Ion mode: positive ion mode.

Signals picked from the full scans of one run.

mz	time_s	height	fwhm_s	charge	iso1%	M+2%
476.242	639	3.5e2	9	-	-	-
518.284	641	6.5e2	9	1	29	-
277.201	657	6.6e2	9	1	26	-
487.206	667	1.2e2	5	-	-	-
505.220	667	2.0e2	7	1	29	-
487.212	667	1.3e2	9	1	30	-
333.223	668	6.3e2	8	1	26	-
527.198	668	1.6e2	7	1	28	-
337.253	671	1.2e2	5	-	-	-
982.452	671	8.5e1	3	-	-	-
478.256	671	1.3e3	8	1	29	-
337.257	672	1.3e2	10	-	-	-
520.296	674	2.8e3	9	1	35	8
542.281	674	1.2e2	5	1	28	-
452.210	674	8.5e1	5	-	-	-
635.153	677	1.0e2	8	-	-	-
633.149	677	9.5e1	7	-	-	-
579.238	677	4.1e2	8	-	-	-
561.236	678	1.0e2	4	1	40	-
560.340	679	8.8e1	4	-	-	-
580.240	679	1.5e2	4	-	-	-
537.264	680	3.6e2	7	1	31	-
497.276	680	1.6e2	7	1	31	-
546.317	680	9.6e1	4	-	-	-
561.227	680	8.9e1	4	-	-	-
532.312	680	8.1e1	4	1	33	-
353.250	680	3.7e2	9	1	31	-
532.307	680	8.0e1	8	1	33	-
337.255	685	8.3e1	5	-	-	-
478.256	687	1.3e3	8	1	26	6
333.227	687	1.0e2	9	-	-	-
487.212	688	1.7e2	8	1	31	-
507.234	689	1.1e2	9	-	-	-
529.214	689	7.8e1	9	-	-	-
520.297	690	2.1e3	8	1	36	-
335.240	690	4.1e2	8	1	27	8
469.202	690	9.5e1	9	-	-	-
333.222	690	9.3e1	6	-	-	-
542.286	691	1.1e2	5	-	-	-
489.224	691	7.7e1	9	1	29	-
560.336	694	8.0e1	6	-	-	-
353.248	695	5.0e2	7	1	26	-
537.263	695	4.4e2	8	1	32	-
532.305	695	1.1e2	4	1	38	-
261.212	695	9.6e1	8	-	-	-
546.322	695	7.9e1	4	-	-	-
1051.525	695	7.8e1	4	-	-	-
579.243	699	1.5e2	11	1	28	-
337.255	700	2.6e2	9	-	-	-
597.257	701	1.6e2	9	1	36	9
579.251	702	1.0e2	6	-	-	-
619.241	703	7.7e1	5	-	-	-
279.218	705	3.8e2	7	1	19	-
522.243	705	1.7e2	8	-	-	-
496.303	711	1.6e2	7	1	35	5
433.207	715	1.8e2	7	1	24	-
335.239	716	3.3e2	8	1	27	-
357.250	722	8.9e1	5	-	-	-
401.260	723	7.7e1	8	-	-	-
401.265	723	7.7e1	6	-	-	-
454.260	726	8.3e2	7	1	26	6
277.168	729	1.1e2	4	-	-	-
496.299	730	2.2e3	7	1	31	-
579.246	731	8.9e1	8	-	-	-
522.316	734	5.6e2	7	1	29	-
480.273	748	8.9e1	6	1	25	-
522.317	751	3.7e2	6	1	28	-
531.227	775	9.3e1	4	-	-	-
337.255	776	3.7e2	8	1	29	6
509.251	776	1.2e2	7	-	-	-
531.233	777	9.7e1	9	-	-	-
337.253	793	6.4e2	10	1	28	-
417.213	793	3.0e2	8	1	28	-
457.201	793	1.7e2	9	1	31	-
869.415	793	1.4e2	7	1	54	18
491.137	793	1.2e2	13	1	29	-
263.228	793	1.1e2	10	-	-	-
435.224	794	1.7e2	5	1	29	-
447.220	812	3.8e2	11	-	-	-
483.238	812	1.8e2	10	-	-	-
270.084	812	1.1e2	12	-	-	-
987.421	812	8.7e1	8	1	53	22
465.228	813	4.8e2	10	1	28	-
505.217	813	3.9e2	10	1	25	-
312.247	813	3.1e2	10	-	-	-
539.150	813	2.2e2	12	1	37	38
302.964	813	1.1e2	7	-	-	-
290.596	813	7.8e1	8	-	-	-
311.238	813	1.1e3	11	1	27	5
965.446	813	2.8e2	8	-	-	-
448.229	813	9.8e1	10	-	-	-
541.143	814	9.2e1	10	1	26	-
302.966	815	9.2e1	3	1	14	-
417.212	821	1.1e2	13	-	-	-
336.313	825	9.6e1	4	-	-	-
336.308	825	8.8e1	7	-	-	-
263.229	844	8.0e1	4	-	-	-
139.990	845	9.1e1	56	-	-	-
352.303	847	9.9e1	6	-	-	-
279.218	849	4.4e2	4	-	-	-
335.138	849	2.0e2	5	1	22	48
335.135	849	2.0e2	4	-	-	-
280.225	849	1.2e2	3	-	-	-
733.389	853	1.8e2	7	1	49	-
531.366	853	1.7e2	7	-	-	-
711.410	853	1.2e2	6	1	39	-
549.377	853	8.1e1	7	-	-	-
633.359	859	9.2e1	6	-	-	-
466.240	873	9.0e1	3	-	-	-
539.151	875	1.5e2	19	1	27	-
465.231	875	4.2e2	16	-	-	-
448.231	875	1.1e2	7	1	23	-
311.243	876	1.4e2	15	-	-	-
270.086	876	1.0e2	15	2	28	-
447.222	877	4.3e2	15	1	25	-
256.253	877	3.0e2	3	-	-	-
505.219	877	2.4e2	16	1	31	-
659.241	879	1.8e2	3	1	33	-
637.254	880	6.9e2	3	1	33	10
654.282	880	1.4e2	3	1	45	-
539.162	883	9.2e1	8	-	-	-
184.983	886	8.2e1	19	-	-	-
282.266	892	2.0e2	5	-	-	-
314.262	895	1.0e2	14	-	-	-
243.879	895	7.6e1	13	-	-	-
467.246	896	9.8e1	15	1	29	-
302.966	897	8.1e1	8	-	-	-
313.258	898	4.1e2	25	-	-	-
541.165	898	1.8e2	25	-	-	-
143.963	898	9.1e1	15	-	-	-
376.299	899	9.8e1	7	-	-	-
507.233	900	4.4e2	25	-	-	-
337.149	900	1.4e2	4	-	-	-
339.146	900	7.8e1	3	-	-	-
543.165	901	8.2e1	20	-	-	-
508.237	902	1.2e2	21	-	-	-
139.989	904	2.0e2	52	-	-	-
243.875	904	9.5e1	5	-	-	-
112.018	905	4.4e2	49	-	-	-
243.880	905	8.9e1	11	-	-	-
308.278	906	1.1e2	2	-	-	-
314.258	906	8.3e1	7	1	23	-
140.997	907	9.5e1	16	-	-	-
113.018	908	1.1e2	39	-	-	-
143.962	909	1.2e2	41	-	-	-
111.019	909	8.1e2	59	-	-	-
243.876	909	8.0e1	12	-	-	-
100.512	911	2.1e2	46	-	-	-
140.998	912	7.9e1	3	-	-	-
112.520	913	1.0e2	44	-	-	-
111.524	914	1.5e2	45	-	-	-
184.983	915	1.3e2	37	-	-	-
141.986	917	1.0e2	5	-	-	-
243.880	918	8.4e1	6	-	-	-
593.231	918	3.8e2	4	1	38	-
427.278	921	7.9e1	5	-	-	-
141.983	922	9.6e1	8	-	-	-
184.984	932	1.1e2	14	-	-	-
143.960	933	8.4e1	6	-	-	-
536.480	936	8.0e1	7	-	-	-
550.486	939	7.9e1	5	-	-	-
552.505	939	8.4e1	28	-	-	-
590.522	941	7.7e1	15	-	-	-
606.556	942	7.8e1	3	-	-	-
524.475	942	7.8e1	5	-	-	-
184.981	945	8.3e1	12	-	-	-
395.195	947	2.4e2	5	-	-	-
578.521	947	9.9e1	49	-	-	-
552.507	947	9.6e1	14	-	-	-
604.534	947	8.6e1	40	-	-	-
395.197	947	2.0e2	5	-	-	-
397.190	947	1.1e2	4	-	-	-
590.520	948	7.9e1	21	-	-	-
576.511	949	8.0e1	9	-	-	-
538.496	949	7.6e1	36	-	-	-
580.534	950	1.0e2	33	-	-	-
566.518	951	9.7e1	8	-	-	-
564.508	951	8.6e1	12	-	-	-
594.551	951	9.3e1	18	-	-	-
606.544	951	8.2e1	19	-	-	-
592.536	952	9.4e1	12	-	-	-
554.523	952	7.7e1	57	-	-	-
550.493	953	7.7e1	19	-	-	-
566.526	956	9.8e1	26	-	-	-
441.287	957	8.1e1	13	-	-	-
284.278	957	7.6e2	3	-	-	-
285.285	957	1.9e2	4	-	-	-
564.505	958	9.4e1	22	-	-	-
618.541	960	8.1e1	43	-	-	-
665.332	960	7.8e1	4	-	-	-
620.564	961	9.6e1	19	-	-	-
311.294	962	1.1e3	6	1	18	-
293.272	962	1.9e2	4	1	24	-
367.264	962	1.8e2	4	1	28	-
619.557	962	9.9e1	5	-	-	-
552.508	963	8.3e1	10	-	-	-
580.539	964	1.0e2	11	-	-	-
566.520	966	8.6e1	23	1	57	-
606.553	968	9.9e1	21	-	-	-
568.531	968	8.0e1	15	-	-	-
